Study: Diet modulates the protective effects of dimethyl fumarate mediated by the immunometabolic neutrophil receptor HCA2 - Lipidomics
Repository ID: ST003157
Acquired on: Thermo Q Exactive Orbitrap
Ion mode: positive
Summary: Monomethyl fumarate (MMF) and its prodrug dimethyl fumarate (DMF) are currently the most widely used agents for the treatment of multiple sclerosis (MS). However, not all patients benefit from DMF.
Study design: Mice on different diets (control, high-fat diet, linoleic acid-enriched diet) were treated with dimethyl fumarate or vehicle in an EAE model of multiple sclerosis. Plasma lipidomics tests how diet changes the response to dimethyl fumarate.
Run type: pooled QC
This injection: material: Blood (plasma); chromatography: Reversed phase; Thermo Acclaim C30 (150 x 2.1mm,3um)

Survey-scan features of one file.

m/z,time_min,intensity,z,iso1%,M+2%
2340.230,10.60,3.5e6,-,-,-
658.540,10.60,3.0e6,-,-,-
2347.710,10.60,2.4e6,-,-,-
2327.230,10.60,2.2e6,-,-,-
2376.735,10.60,1.9e6,-,-,-
1584.644,10.60,1.8e6,-,-,-
1965.927,10.60,1.5e6,-,-,-
1958.437,10.60,1.4e6,-,-,-
2350.723,10.60,1.1e6,1,113,-
1151.363,10.66,6.2e6,2,127,-
2279.739,10.66,5.7e6,-,-,-
2314.732,10.66,3.8e6,-,-,-
2336.721,10.66,3.7e6,-,-,-
1559.182,10.66,3.1e6,-,-,-
1957.935,10.66,2.7e6,-,-,-
783.065,10.66,1.9e6,-,-,-
2329.745,10.72,6.4e6,1,48,-
1934.938,10.72,5.6e6,2,179,-
1925.452,10.72,4.1e6,-,-,-
1610.129,10.72,3.6e6,1,87,-
771.574,10.72,3.1e6,2,74,-
1577.643,10.72,2.6e6,-,-,-
1955.922,10.72,2.0e6,2,247,-
1560.637,10.72,1.7e6,-,-,-
2370.713,10.72,1.7e6,1,113,-
1990.927,10.72,1.3e6,-,-,-
1578.144,10.72,1.1e6,-,-,-
723.495,10.72,1.1e6,-,-,-
1176.366,10.77,7.3e6,-,-,-
783.637,10.77,7.3e6,1,51,-
1581.163,10.77,4.0e6,1,87,-
1960.947,10.77,3.5e6,1,93,-
1176.871,10.77,3.3e6,-,-,-
1481.894,10.77,3.2e6,-,-,-
1961.448,10.77,3.1e6,1,80,-
1569.667,10.77,3.0e6,-,-,-
1973.960,10.77,2.9e6,-,-,-
1637.150,10.77,1.5e6,-,-,-
2377.739,10.83,4.9e6,1,112,-
1986.458,10.83,4.4e6,-,-,-
1997.453,10.83,4.2e6,-,-,-
1581.666,10.83,2.4e6,2,145,-
2022.967,10.88,7.5e6,1,86,108
603.535,10.88,7.4e6,-,-,-
2022.463,10.88,6.8e6,1,118,100
2417.265,10.88,6.5e6,1,61,46
2415.768,10.88,5.9e6,1,115,100
2406.784,10.88,5.5e6,1,43,26
1612.151,10.88,5.3e6,1,104,49
757.625,10.88,5.2e6,1,58,-
810.725,10.88,5.0e6,-,-,-
604.537,10.88,5.0e6,-,-,-
792.557,10.88,4.8e6,1,55,-
2432.781,10.88,4.4e6,1,55,-
2013.991,10.88,4.4e6,1,52,-
1620.684,10.88,3.1e6,-,-,-
1649.224,10.88,3.0e6,-,-,-
819.584,10.88,2.6e6,1,79,-
2401.760,10.88,2.5e6,-,-,-
1602.145,10.88,2.4e6,1,97,-
2407.276,10.88,1.9e6,-,-,-
2421.756,10.88,1.5e6,-,-,-
706.575,10.88,1.3e6,-,-,-
2451.769,10.93,8.0e6,2,164,-
1226.385,10.93,7.7e6,2,108,-
2046.973,10.93,6.8e6,2,195,-
2013.488,10.93,5.9e6,1,54,-
2426.752,10.93,3.6e6,2,176,-
821.590,10.93,3.3e6,2,84,-
2455.782,10.93,3.3e6,1,61,-
2034.966,10.93,3.3e6,2,192,-
2439.757,10.93,3.1e6,2,202,-
815.614,10.93,2.9e6,-,-,-
2057.465,10.93,1.9e6,-,-,-
2045.464,10.93,1.6e6,2,127,-
2475.761,10.93,1.4e6,-,-,-
2462.757,10.93,1.1e6,-,-,-
2082.972,11.00,3.1e6,-,-,-
848.554,11.00,2.9e6,-,-,-
1630.173,11.00,2.8e6,2,149,-
2060.967,11.00,2.1e6,-,-,-
2057.960,11.00,1.7e6,-,-,-
1659.155,11.00,1.1e6,-,-,-
900.568,11.05,8.4e6,-,-,-
1213.376,11.05,5.0e6,-,-,-
796.618,11.05,4.8e6,-,-,-
1225.377,11.05,3.0e6,-,-,-
858.600,11.05,2.4e6,-,-,-
1607.181,11.11,8.3e6,2,102,-
2012.979,11.11,8.3e6,-,-,-
2404.769,11.11,7.3e6,1,99,-
1214.381,11.11,6.7e6,-,-,-
2406.284,11.11,3.9e6,-,-,-
748.587,11.11,3.1e6,-,-,-
2033.964,11.11,2.9e6,-,-,-
577.516,11.11,1.5e6,-,-,-
2392.269,11.15,8.4e6,2,145,-
1999.472,11.15,6.9e6,2,148,-
634.540,11.15,5.0e6,1,58,-
815.629,11.15,4.9e6,-,-,-
786.461,11.15,3.6e6,1,56,-
1990.983,11.15,3.1e6,-,-,-
2368.265,11.15,2.7e6,2,203,-
2461.767,11.15,2.4e6,-,-,-
1964.992,11.22,6.8e6,2,230,-
1190.391,11.22,6.5e6,2,180,-
2773.567,11.22,6.4e6,1,123,-
1571.980,11.22,5.7e6,1,95,-
2752.584,11.22,5.7e6,1,27,-
2762.583,11.22,4.5e6,-,-,-
1572.409,11.22,4.2e6,1,108,-
2764.080,11.22,4.1e6,-,-,-
2384.780,11.22,4.0e6,-,-,-
1573.026,11.22,3.9e6,-,-,-
1984.965,11.22,2.4e6,1,67,-
393.043,11.22,2.4e6,2,44,-
393.293,11.22,2.4e6,-,-,-
2373.763,11.22,2.2e6,-,-,-
1530.138,11.22,1.8e6,-,-,-
2396.279,11.22,1.5e6,-,-,-
2388.755,11.22,1.4e6,-,-,-
269.847,11.22,1.1e6,-,-,-
269.918,11.22,1.0e6,-,-,-
2774.072,11.26,6.9e6,1,81,-
1975.976,11.26,6.1e6,2,239,-
786.742,11.26,4.5e6,-,-,-
1599.649,11.26,4.0e6,1,59,-
2378.762,11.26,2.4e6,-,-,-
264.527,11.26,1.8e6,-,-,-
264.639,11.26,1.7e6,-,-,-
264.583,11.26,1.7e6,-,-,-
786.012,11.26,1.6e6,-,-,-
1975.467,11.26,1.4e6,-,-,-
264.471,11.26,1.0e6,-,-,-
264.521,11.26,8.8e5,-,-,-
264.415,11.26,8.3e5,-,-,-
1986.970,11.31,9.0e6,2,248,-
2020.967,11.31,1.9e6,2,226,-
1605.200,11.31,1.3e6,-,-,-
818.603,11.36,8.7e6,1,54,-
797.592,11.36,3.0e6,2,125,-
1560.197,11.36,1.5e6,1,130,-
1638.168,11.36,1.3e6,-,-,-
2029.960,11.36,1.3e6,-,-,-
749.507,11.36,1.2e6,-,-,-
1580.153,11.36,1.1e6,1,150,-
798.600,11.42,7.6e6,1,50,-
605.551,11.42,6.8e6,1,43,-
1662.163,11.42,5.8e6,1,82,54
1577.127,11.42,5.1e6,1,53,-
809.085,11.42,3.4e6,-,-,-
1586.659,11.42,2.6e6,-,-,-
882.605,11.42,2.4e6,-,-,-
1628.171,11.42,2.4e6,2,151,-
1269.870,11.42,2.3e6,-,-,-
637.554,11.42,2.2e6,-,-,-
1599.107,11.42,2.0e6,-,-,-
1651.168,11.42,1.9e6,-,-,-
1213.883,11.42,1.8e6,2,106,-
1630.661,11.42,1.8e6,-,-,-
790.532,11.42,1.6e6,1,54,-
1244.373,11.42,1.3e6,-,-,-
1469.896,11.42,1.2e6,-,-,-
1653.172,11.42,9.0e5,-,-,-
824.558,11.48,4.0e6,1,54,17
810.659,11.48,3.2e6,-,-,-
1235.376,11.48,2.3e6,2,177,-
1674.165,11.48,1.2e6,-,-,-
1188.879,11.48,1.1e6,-,-,-
1303.362,11.48,1.0e6,-,-,-
820.582,11.48,1.0e6,1,78,-
845.652,11.48,9.6e5,-,-,-
1230.865,11.48,7.7e5,-,-,-
1303.860,11.48,7.6e5,-,-,-
848.617,11.52,8.6e6,1,49,18
893.560,11.52,2.5e6,1,46,-
827.590,11.52,1.5e6,1,58,-
866.540,11.52,1.4e6,1,53,41
806.568,11.52,1.2e6,-,-,-
831.638,11.52,1.2e6,-,-,-
832.548,11.52,8.5e5,-,-,-
944.559,11.59,2.5e6,1,50,-
900.573,11.59,1.2e6,1,54,-
1012.545,11.59,1.1e6,1,60,-
870.597,11.59,9.5e5,1,66,-
771.643,11.59,8.1e5,-,-,-
1500.918,11.59,7.4e5,-,-,-
850.551,11.59,7.4e5,1,56,-
639.497,11.59,3.5e5,-,-,-
934.532,11.59,3.4e5,-,-,-
961.553,11.59,3.2e5,-,-,-
718.575,11.63,7.2e6,1,45,-
782.570,11.63,5.4e6,-,-,-
745.624,11.63,2.1e6,1,39,-
870.661,11.63,1.1e6,-,-,-
740.556,11.63,1.1e6,-,-,-
824.615,11.68,9.2e6,1,53,-
748.587,11.68,5.7e6,1,46,13
766.537,11.68,3.1e6,-,-,-
844.619,11.68,2.8e6,1,47,-
